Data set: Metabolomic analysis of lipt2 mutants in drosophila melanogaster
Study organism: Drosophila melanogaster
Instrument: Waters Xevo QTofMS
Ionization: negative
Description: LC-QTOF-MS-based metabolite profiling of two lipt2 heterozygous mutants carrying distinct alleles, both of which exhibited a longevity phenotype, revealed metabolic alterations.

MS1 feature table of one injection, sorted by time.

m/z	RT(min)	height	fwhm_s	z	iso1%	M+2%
142.016	17.24	9.1e0	4	-	-	-
144.038	17.25	2.0e0	6	-	-	-
244.961	17.26	1.1e1	8	-	-	-
231.974	17.26	1.1e1	8	-	-	-
249.976	17.32	1.1e1	8	-	-	-
219.004	17.33	5.3e0	4	-	-	-
179.021	17.33	5.2e0	4	-	-	-
189.955	17.34	4.0e0	7	-	-	-
231.977	17.39	1.1e1	4	-	-	-
179.017	17.39	8.9e0	3	-	-	-
207.003	17.39	8.6e0	6	-	-	-
142.021	17.46	6.7e0	6	-	-	-
231.974	17.54	1.0e1	8	-	-	-
174.957	17.54	6.1e0	6	-	-	-
240.968	17.55	1.3e1	7	-	-	-
116.926	17.55	5.2e0	8	-	-	-
249.982	17.58	5.1e0	6	-	-	-
242.968	17.59	1.1e1	8	-	-	-
221.029	17.60	1.0e1	8	-	-	-
128.962	17.61	6.8e0	11	-	-	-
218.001	17.69	7.1e0	6	-	-	-
240.966	17.72	1.2e1	5	-	-	-
244.969	17.78	8.1e0	6	-	-	-
70.947	17.83	7.1e0	5	-	-	-
200.102	17.85	3.0e0	3	-	-	-
299.004	17.92	6.1e0	9	-	-	-
96.970	17.92	5.1e0	8	-	-	-
188.971	17.93	1.2e1	13	-	-	-
72.943	17.94	3.0e0	7	-	-	-
60.018	17.95	7.1e0	10	-	-	-
142.021	17.97	9.1e0	8	-	-	-
158.988	18.00	7.1e0	3	-	-	-
142.970	18.03	1.2e1	5	-	-	-
240.969	18.04	1.3e1	6	-	-	-
299.011	18.07	5.1e0	8	-	-	-
60.015	18.10	4.1e0	7	-	-	-
128.958	18.14	6.1e0	4	-	-	-
242.975	18.15	8.1e0	10	-	-	-
174.956	18.15	2.0e0	4	-	-	-
105.022	18.17	4.1e0	4	-	-	-
118.921	18.20	1.2e1	11	-	-	-
102.959	18.20	3.0e0	6	-	-	-
242.975	18.21	8.1e0	10	-	-	-
142.018	18.22	8.1e0	5	-	-	-
322.968	18.22	3.0e0	4	-	-	-
142.977	18.24	1.5e1	4	-	-	-
174.950	18.27	4.1e0	6	-	-	-
60.019	18.29	6.1e0	6	-	-	-
96.965	18.30	4.4e0	7	-	-	-
142.021	18.31	8.1e0	5	-	-	-
105.015	18.31	3.0e0	5	-	-	-
118.920	18.34	1.3e1	3	-	-	-
142.979	18.35	1.4e1	6	-	-	-
168.839	18.36	4.1e0	5	-	-	-
201.038	18.41	3.0e0	5	-	-	-
128.962	18.42	5.1e0	4	-	-	-
105.021	18.43	4.1e0	4	-	-	-
220.997	18.43	2.0e0	6	-	-	-
188.973	18.44	1.0e1	22	-	-	-
127.999	18.51	3.0e0	7	-	-	-
240.974	18.52	1.6e1	16	-	-	-
120.037	18.53	2.0e0	10	-	-	-
218.010	18.55	5.1e0	6	-	-	-
89.029	18.59	3.0e0	4	-	-	-
128.015	18.60	4.1e0	6	-	-	-
102.962	18.63	4.1e0	5	-	-	-
244.962	18.64	8.1e0	6	-	-	-
192.965	18.64	3.0e0	5	-	-	-
270.968	18.66	2.0e0	6	-	-	-
240.973	18.74	1.5e1	10	-	-	-
255.236	18.76	2.0e0	6	-	-	-
142.979	18.79	1.4e1	5	-	-	-
242.976	18.80	6.1e0	5	-	-	-
105.015	18.80	2.0e0	7	-	-	-
218.007	18.85	6.1e0	11	-	-	-
60.019	18.86	7.1e0	14	-	-	-
105.020	18.86	4.1e0	12	-	-	-
89.028	18.88	2.0e0	4	-	-	-
242.970	18.90	9.7e0	6	-	-	-
118.920	18.93	1.4e1	8	-	-	-
158.000	18.97	3.0e0	6	-	-	-
218.008	19.04	8.1e0	4	-	-	-
60.017	19.09	8.1e0	6	-	-	-
142.018	19.14	1.2e1	15	-	-	-
128.956	19.16	8.1e0	8	-	-	-
118.916	19.18	1.4e1	8	-	-	-
240.974	19.22	1.4e1	4	-	-	-
234.971	19.23	3.0e0	5	-	-	-
60.017	19.26	9.1e0	3	-	-	-
168.838	19.26	4.1e0	6	-	-	-
105.021	19.34	4.1e0	7	-	-	-
102.953	19.36	3.0e0	6	-	-	-
142.974	19.39	1.5e1	8	-	-	-
142.019	19.42	1.0e1	7	-	-	-
89.022	19.42	4.1e0	5	-	-	-
188.969	19.46	9.0e0	6	-	-	-
172.832	19.46	3.0e0	7	-	-	-
192.964	19.47	7.1e0	3	-	-	-
240.969	19.48	1.3e1	4	-	-	-
114.057	19.49	4.0e0	7	-	-	-
